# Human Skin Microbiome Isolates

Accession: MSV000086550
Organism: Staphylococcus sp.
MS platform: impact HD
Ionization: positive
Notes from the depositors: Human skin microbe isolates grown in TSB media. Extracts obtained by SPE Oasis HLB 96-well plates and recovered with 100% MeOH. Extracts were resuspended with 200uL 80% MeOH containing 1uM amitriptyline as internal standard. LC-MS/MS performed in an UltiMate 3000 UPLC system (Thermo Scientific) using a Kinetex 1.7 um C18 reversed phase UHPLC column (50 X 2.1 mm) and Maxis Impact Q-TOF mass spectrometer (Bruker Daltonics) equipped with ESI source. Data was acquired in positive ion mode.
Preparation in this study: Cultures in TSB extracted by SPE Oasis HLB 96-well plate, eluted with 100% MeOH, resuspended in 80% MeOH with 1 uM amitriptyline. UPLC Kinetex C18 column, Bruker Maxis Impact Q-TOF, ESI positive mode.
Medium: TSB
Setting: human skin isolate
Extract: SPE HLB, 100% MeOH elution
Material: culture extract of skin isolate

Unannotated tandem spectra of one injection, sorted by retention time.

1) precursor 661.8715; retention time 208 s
70.0297 11
86.0634 9
120.0531 9
129.0753 6
169.1107 5
183.1270 8
211.1259 5
245.0974 100
246.1003 13
263.1249 12
264.1254 5
297.1747 5
298.1642 11
342.1721 9
345.7040 6
360.1829 14
397.2381 14
455.2578 11
496.3074 18
497.3163 8
583.3219 20
584.3249 9

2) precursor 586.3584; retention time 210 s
70.0298 14
86.0634 12
110.0407 5
129.0744 4
155.0588 5
169.1117 6
183.1287 30
197.1078 6
211.1258 48
212.1289 8
226.1361 4
263.1245 100
264.1281 24
306.2040 4
324.2177 11
325.2197 5
376.2114 6
586.3594 11

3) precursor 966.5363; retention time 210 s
263.1245 13
360.1828 100
361.1859 22
381.2056 4
409.2021 14
480.2771 5
508.2734 20
509.2757 6
607.3445 9

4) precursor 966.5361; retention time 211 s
263.1245 15
360.1826 100
361.1859 21
381.2056 5
409.2012 16
480.2772 4
508.2735 21
509.2762 6
607.3438 8

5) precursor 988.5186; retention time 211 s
86.0639 1
120.0516 1
136.0493 1
171.0546 1
189.0656 1
197.1080 1
226.0990 1
227.0856 1
263.1248 2
360.1823 11
361.1871 3
409.2010 1
508.2737 1
509.2771 1
607.3401 1
841.4418 2
842.4545 1
944.4830 1
945.4862 1
960.4559 3
961.4560 2
988.5180 100

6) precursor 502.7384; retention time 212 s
120.0533 59
167.0590 21
263.1253 10
287.1262 10
323.1576 12
358.6572 16
359.1592 9
371.6711 13
380.6734 16
396.6945 14
397.1946 11
407.1867 45
407.6888 25
420.1967 22
420.7020 16
429.2015 86
429.7036 48
430.2033 13
474.1992 10
480.7253 23
481.2270 14
502.7375 100

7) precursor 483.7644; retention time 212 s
70.0300 30
120.0530 13
140.0450 13
169.1113 63
185.0714 11
197.1078 62
198.1135 8
263.1243 100
264.1277 21
292.1185 10
296.1843 47
297.1897 8
310.1284 22
360.1825 71
361.1883 16
367.2614 10
381.2052 22
393.2415 21
395.2581 46
396.2591 11
409.2005 33
410.2030 8

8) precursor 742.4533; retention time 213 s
127.0596 21
155.0576 55
183.1285 83
211.1259 100
212.1292 12
217.1158 17
231.1540 34
245.1129 15
274.1424 12
284.1261 26
302.1382 25
324.2183 39
371.2014 17
399.1955 27
441.3022 82
442.3062 22
484.2875 24
512.2847 26
597.3737 18
625.3706 26
626.3744 12
742.4535 30

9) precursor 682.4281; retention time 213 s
70.0295 26
86.0636 57
183.1284 54
185.1438 84
211.1262 75
213.1416 50
229.1374 42
231.1533 100
245.1132 24
263.1240 34
324.2173 27
441.3029 70
455.2596 20
461.2635 29
462.2689 31
510.7994 78
511.3022 58
511.8071 18
567.3431 40
567.8481 29
568.3436 24
624.3867 26

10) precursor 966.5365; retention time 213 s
263.1247 15
360.1829 100
361.1858 21
381.2052 5
409.2021 14
480.2779 5
508.2737 22
509.2765 5
607.3442 8

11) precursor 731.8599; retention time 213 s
70.0300 9
86.0650 6
115.0585 8
120.0532 8
129.0752 9
166.0632 8
189.0678 7
209.0728 6
217.1157 12
226.1388 24
263.1241 100
264.1282 22
326.1628 6
340.1198 9
374.1641 6
377.0052 6
459.1995 5
588.3027 5
622.0283 11
644.0117 40
714.3861 15
715.3866 6

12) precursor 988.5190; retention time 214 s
70.0292 11
86.0629 10
120.0520 19
127.0587 8
136.0481 13
143.0559 7
155.0571 12
169.1110 7
171.0537 12
187.0894 8
189.0666 23
199.0880 7
201.1041 7
226.1004 11
227.0843 13
244.1134 13
263.1237 10
286.1299 7
292.1165 7
360.1851 12
361.1888 8
988.5134 100

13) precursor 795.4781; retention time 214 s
70.0298 27
86.0639 44
169.1111 24
171.0407 35
183.1293 38
199.0893 27
209.0744 26
211.1259 47
227.0858 29
231.1537 87
280.1528 56
308.1485 26
326.1603 41
393.2437 35
421.2395 32
439.2494 32
441.3010 60
478.2637 25
566.3178 21
680.3932 31
680.8934 24
795.4768 100

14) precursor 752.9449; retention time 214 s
263.1244 33
264.1277 6
360.1827 100
361.1859 24
751.4352 6

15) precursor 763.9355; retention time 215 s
70.0296 8
86.0638 4
120.0534 5
126.0279 6
129.0748 4
183.1283 24
184.1308 4
211.1250 27
212.1307 5
263.1252 34
264.1278 7
360.1829 100
361.1855 27
362.1890 5
382.1648 7
459.2554 4
658.8622 6
707.3928 60
707.8942 48
708.3970 27
708.8959 6
763.9331 28

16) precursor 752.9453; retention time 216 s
263.1242 33
264.1280 5
360.1826 100
361.1855 24
751.4359 5

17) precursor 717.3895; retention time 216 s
70.0295 8
120.0535 7
169.1116 17
189.0663 9
197.1097 8
245.0977 100
246.1004 13
292.1168 8
310.1274 17
342.1712 11
381.2052 24
409.2023 48
410.2019 13
427.2669 7
455.2594 15
480.2787 14
508.2739 48
509.2756 16
583.3224 45
584.3244 17
607.3430 16
682.3914 8

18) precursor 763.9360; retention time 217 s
70.0300 8
86.0642 5
126.0275 5
183.1281 22
184.1312 5
211.1256 26
263.1240 32
264.1278 5
308.1846 5
360.1833 100
361.1865 23
362.1894 5
382.1699 7
659.3647 4
707.3934 51
707.8930 50
708.3922 25
708.9003 8
763.9361 26

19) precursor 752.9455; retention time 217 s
263.1245 36
264.1276 6
360.1829 100
361.1858 26
362.1878 4
751.4384 5

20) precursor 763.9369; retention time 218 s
70.0302 13
86.0634 9
120.0519 6
126.0276 8
171.0540 4
183.1287 29
184.1333 4
189.0663 7
211.1255 25
263.1238 29
308.1837 6
360.1822 100
361.1863 29
382.1656 7
459.2540 5
527.7999 4
658.8632 9
707.3932 49
707.8943 47
708.3951 29
708.8931 7
763.9370 22

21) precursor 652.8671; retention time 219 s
86.0636 19
116.0422 52
120.0528 17
169.1112 60
226.1003 19
227.0857 22
245.1084 19
292.1179 23
296.1862 18
310.1286 46
342.1712 43
381.2053 62
409.2016 100
410.2038 29
427.2648 18
455.2617 57
480.2781 21
508.2737 79
509.2764 27
583.3229 67
584.3286 28
607.3439 26

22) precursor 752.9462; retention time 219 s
263.1244 35
264.1276 8
360.1826 100
361.1850 25
638.3513 4
751.4327 6

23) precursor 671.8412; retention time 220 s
70.0293 32
86.0276 13
86.0643 21
120.0529 19
183.1287 27
189.0669 16
211.1253 27
229.1376 16
263.1239 22
536.2736 22
536.7891 17
550.2841 14
600.3060 20
600.8038 19
614.3101 14
614.7985 16
615.3008 17
623.3115 78
623.8151 64
624.3167 28
633.3373 15
671.8375 100

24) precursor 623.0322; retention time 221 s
269.9230 4
289.9299 6
290.9146 5
331.9434 11
351.9504 8
373.9558 4
393.9635 21
395.9588 5
413.9713 13
415.9662 14
455.9825 19
457.9782 6
475.9897 22
477.9853 37
540.0037 100
541.0054 9
558.0153 30
623.0320 91

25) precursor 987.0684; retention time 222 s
70.0294 10
86.0642 9
120.0517 11
171.0546 7
189.0639 10
226.1004 8
229.1392 7
244.1126 7
245.0970 100
246.1005 17
263.1240 11
300.1123 8
342.1713 11
373.1637 12
455.2578 9
555.3265 10
583.3224 33
584.3278 15
827.4307 24
828.4376 12
922.4874 10
983.4722 10

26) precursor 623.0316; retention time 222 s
269.9221 4
287.9360 4
289.9299 7
290.9153 4
331.9444 13
351.9507 9
353.9453 5
393.9629 22
395.9576 4
413.9691 14
415.9664 14
455.9826 19
457.9775 6
475.9897 21
477.9853 36
540.0038 100
541.0062 9
558.0147 33
623.0314 89

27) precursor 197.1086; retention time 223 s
70.0300 47
72.0452 11
91.0225 8
98.0301 39
99.0310 5
110.0321 5
111.9969 10
124.0840 45
127.0587 6
141.1114 14
152.0838 7
153.0426 10
154.0498 100
155.0550 7
169.1108 34
180.0815 5
197.1076 29

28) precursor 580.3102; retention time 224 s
70.0300 38
84.0112 16
86.0639 77
118.0582 36
167.0584 21
169.1114 100
170.1164 15
195.0561 22
197.1090 24
213.0695 22
231.1531 60
338.1243 23
424.2073 31
433.8738 20
500.2810 30
500.9513 16

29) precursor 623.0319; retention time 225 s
289.9304 7
290.9138 5
331.9439 12
351.9506 10
353.9448 5
373.9561 5
393.9638 22
413.9702 13
415.9653 14
455.9821 18
457.9779 6
475.9903 20
477.9845 40
540.0037 100
541.0067 11
558.0148 33
623.0315 97

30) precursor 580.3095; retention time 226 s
70.0299 42
84.0116 15
86.0638 74
118.0582 39
167.0595 28
169.1107 100
195.0580 16
197.1096 25
213.0685 16
231.1544 44
241.0641 21
338.1232 16
424.2059 35
433.8741 20
466.2361 13
500.2824 13
500.9499 13

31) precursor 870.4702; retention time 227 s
70.0300 2
86.0633 5
129.0754 2
155.0580 3
171.0521 2
189.0667 3
263.1242 4
409.2007 3
473.2700 3
593.2908 3
749.9272 3
811.4274 2
820.4319 3
860.9624 4
861.4602 5
861.9615 3
862.4555 2
862.9692 9
863.4760 8
863.9673 3
864.4659 3
870.4701 100

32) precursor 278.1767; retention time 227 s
91.0224 47
105.0401 57
115.0258 13
117.0417 68
129.0429 25
141.0448 8
155.0618 44
178.0562 30
179.0638 38
191.0653 100
192.0708 27
193.0802 15
203.0661 31
204.0738 33
205.0820 58
206.0853 9
217.0832 11
218.0909 73
219.0947 12
233.1156 83
234.1187 13
278.1765 43

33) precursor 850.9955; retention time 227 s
70.0295 10
86.0637 21
169.1111 54
183.1281 29
197.1098 13
211.1256 31
231.1534 70
324.2182 21
338.1250 40
409.2019 53
410.2036 11
437.1976 100
438.2000 24
441.3015 46
442.3036 14
550.2843 41
551.2874 17
607.3098 20
615.8695 10
630.8428 11
631.3398 10
679.3691 11

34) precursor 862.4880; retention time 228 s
70.0285 2
86.0640 4
120.0525 2
136.0493 1
169.1109 2
171.0537 1
183.1286 2
211.1268 3
231.1554 3
338.1256 2
409.2013 2
437.1973 3
441.3029 2
473.2647 1
550.2866 2
741.9406 3
742.4419 2
742.9530 1
803.4379 2
812.4512 4
812.9468 3
862.4868 100

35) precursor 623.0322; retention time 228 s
289.9307 7
291.9271 5
331.9431 10
333.9382 4
351.9517 7
353.9459 4
373.9564 5
393.9628 21
413.9700 11
415.9668 14
455.9813 17
457.9784 5
475.9889 20
477.9848 36
540.0032 100
541.0081 8
558.0154 32
623.0317 95

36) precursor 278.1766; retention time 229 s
91.0222 47
105.0400 56
115.0257 12
117.0417 61
129.0429 23
141.0445 9
155.0615 39
178.0562 29
179.0636 36
191.0651 100
192.0705 26
193.0806 15
203.0660 33
204.0736 32
205.0817 54
206.0854 8
217.0827 12
218.0908 66
219.0944 11
233.1155 76
234.1187 11
278.1765 36

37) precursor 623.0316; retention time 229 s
289.9301 7
331.9438 10
351.9514 8
353.9472 4
393.9628 24
413.9690 13
415.9663 14
455.9834 19
457.9811 6
475.9901 21
477.9850 36
540.0033 100
541.0071 10
558.0143 32
623.0314 97

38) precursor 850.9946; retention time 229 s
86.0638 36
169.1106 63
183.1284 19
211.1269 30
231.1531 62
310.1297 14
324.2154 21
338.1247 34
381.2054 14
409.2014 93
410.2053 13
437.1980 100
438.2023 15
441.3036 43
508.2718 68
509.2792 26
550.2846 38
551.2880 16
607.3337 26
629.3320 14
644.0099 27
735.9113 15

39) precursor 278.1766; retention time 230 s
91.0223 47
105.0401 56
115.0257 16
117.0415 68
118.0448 6
129.0428 22
141.0447 9
155.0616 38
178.0562 27
179.0634 33
191.0651 100
192.0711 26
193.0805 12
203.0664 34
204.0739 31
205.0818 49
217.0827 11
218.0906 60
219.0947 11
233.1153 64
234.1180 9
278.1759 32

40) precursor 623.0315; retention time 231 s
287.9346 4
289.9298 7
290.9160 5
331.9439 11
351.9504 7
353.9455 5
393.9630 23
413.9688 15
415.9676 15
455.9828 19
457.9778 6
475.9883 20
477.9846 40
540.0029 100
541.0054 11
558.0145 33
623.0316 95

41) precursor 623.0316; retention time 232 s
125.9647 5
269.9236 5
287.9341 5
289.9305 7
290.9145 4
331.9435 14
333.9391 5
351.9516 10
353.9464 5
391.9675 5
393.9630 23
395.9592 4
413.9710 14
415.9655 13
455.9833 19
457.9779 5
475.9890 23
477.9852 39
540.0043 100
541.0057 10
558.0149 32
623.0315 84

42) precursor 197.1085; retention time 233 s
70.0305 38
71.0313 5
72.0455 14
82.0342 5
92.9895 6
98.0285 35
112.9616 5
124.0854 37
130.9755 11
137.0444 8
141.1100 5
152.0822 5
153.0413 11
153.0781 7
154.0498 100
155.0510 11
169.1115 24
180.0826 9
195.1002 5
197.1075 44

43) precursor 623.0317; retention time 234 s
269.9228 4
287.9337 5
289.9306 7
290.9138 6
331.9426 13
351.9498 11
353.9452 5
373.9566 5
393.9632 24
413.9699 14
415.9647 14
455.9824 20
457.9786 6
475.9892 24
477.9848 38
540.0036 100
541.0068 10
558.0144 33
623.0319 91

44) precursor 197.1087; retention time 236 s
70.0294 33
72.0450 13
73.0510 5
83.9822 5
98.0288 43
100.0457 7
111.9953 7
121.0062 6
124.0844 47
126.0512 10
130.9745 11
141.1124 13
149.0892 7
153.0402 13
154.0495 100
155.0557 10
169.1117 37
180.0806 9
197.1084 43

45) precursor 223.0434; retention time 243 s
82.9471 5
130.9756 10
148.9861 12
154.9973 5
166.9996 7
169.0126 10
189.0023 5
190.9811 67
191.9817 7
192.9787 13
194.9750 7
196.9531 9
207.0130 81
208.0117 10
208.9934 100
209.9929 16
210.9907 17
214.9643 5

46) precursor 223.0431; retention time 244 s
73.0126 7
82.9470 5
100.9609 8
118.9694 5
119.0226 5
124.9919 5
130.9746 24
148.9881 7
169.0131 6
188.9980 6
190.9801 52
191.9798 8
196.9525 7
196.9894 5
207.0130 53
208.0165 6
208.9927 100
209.9925 6
210.9752 6

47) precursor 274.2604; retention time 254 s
70.0313 2
88.0430 9
102.0616 5
106.0578 6
107.0586 2
130.9718 3
148.9883 4
212.2180 2
223.0304 2
230.2285 1
256.2480 18
257.2519 4
274.2596 100

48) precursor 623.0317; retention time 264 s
269.9220 4
287.9353 4
289.9317 5
290.9140 5
331.9442 11
333.9406 5
351.9512 8
353.9473 4
373.9568 4
393.9633 21
395.9600 4
413.9700 14
415.9665 14
455.9821 20
457.9781 6
475.9891 20
477.9856 36
540.0040 100
541.0053 10
558.0153 32
623.0319 86

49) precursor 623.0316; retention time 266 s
269.9250 4
287.9347 5
289.9299 8
290.9128 4
291.9263 4
331.9426 12
333.9379 4
351.9505 10
353.9469 5
373.9562 4
393.9633 26
395.9611 4
413.9699 15
415.9662 16
455.9816 18
457.9780 7
475.9896 24
477.9846 41
540.0031 100
541.0063 9
558.0138 31
623.0309 83

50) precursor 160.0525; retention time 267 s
71.9161 5
82.9465 12
92.9891 25
111.9986 17
112.9598 8
115.0262 24
117.0281 17
130.0381 100
131.0447 9
132.0537 24
142.0396 5
143.0448 23
148.9852 6
160.0525 30

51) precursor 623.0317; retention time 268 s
269.9234 4
287.9341 5
289.9306 8
290.9157 5
291.9260 4
311.9363 5
331.9418 11
351.9500 8
353.9455 4
393.9622 23
395.9583 4
413.9699 14
415.9660 13
455.9821 18
457.9764 5
475.9889 20
477.9843 38
540.0036 100
541.0057 11
558.0141 31
623.0315 86

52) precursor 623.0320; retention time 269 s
269.9229 4
287.9357 5
289.9301 7
290.9138 4
291.9254 5
331.9434 11
333.9390 4
351.9514 8
353.9478 5
393.9628 23
395.9577 4
413.9704 14
415.9666 14
455.9834 19
457.9782 6
475.9897 21
477.9852 41
540.0035 100
541.0070 9
558.0143 32
559.0178 4
623.0315 87

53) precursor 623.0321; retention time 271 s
125.9650 4
269.9237 4
287.9352 5
289.9295 7
290.9146 5
331.9434 11
351.9493 9
353.9468 6
373.9571 5
393.9633 23
413.9698 14
415.9649 14
455.9830 18
457.9781 6
475.9900 22
477.9852 35
478.9825 4
540.0036 100
541.0060 9
558.0150 32
623.0317 89

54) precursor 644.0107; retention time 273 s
110.0387 5
136.0482 5
155.0541 4
169.1084 5
437.1873 100
438.1958 14
439.1942 11
644.0083 37

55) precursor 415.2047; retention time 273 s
107.0553 12
119.0574 100
120.0607 14
135.0544 12

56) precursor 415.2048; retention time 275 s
91.0211 5
107.0565 18
119.0576 100
120.0631 11
130.9747 10
148.9881 13
166.9552 6
167.0020 8
171.0426 6
223.0375 8

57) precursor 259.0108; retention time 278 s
98.9456 9
112.9631 8
130.9752 100
148.9875 65
155.0425 5
166.9567 9
166.9991 35
184.9682 9
185.0117 4
223.0312 7

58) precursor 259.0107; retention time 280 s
98.9447 10
100.9630 6
112.9613 7
130.9750 100
148.9880 64
166.9553 14
167.0002 35

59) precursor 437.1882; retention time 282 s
110.0404 5
129.0769 4
130.9747 10
148.9868 5
171.0396 8
303.1067 12
437.1886 100

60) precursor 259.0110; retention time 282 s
98.9882 5
100.9581 5
112.9633 14
118.9719 8
130.9752 98
148.9872 100
149.9891 6
166.9592 11
166.9989 31
184.9671 17
223.0286 13

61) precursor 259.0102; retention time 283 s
100.9597 8
112.9628 8
130.9748 100
148.9874 53
166.9996 35
184.9684 4
185.0148 5

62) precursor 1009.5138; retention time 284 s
212.0835 15
247.0873 11
327.1186 14
344.1465 100
345.1506 15
378.0929 5
525.1626 8
624.2318 4
644.2597 7
743.3423 4

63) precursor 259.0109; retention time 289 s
98.9432 8
100.9622 6
112.9622 14
130.9750 100
148.9883 75
166.9553 6
167.0000 24
168.9499 5
184.9684 7
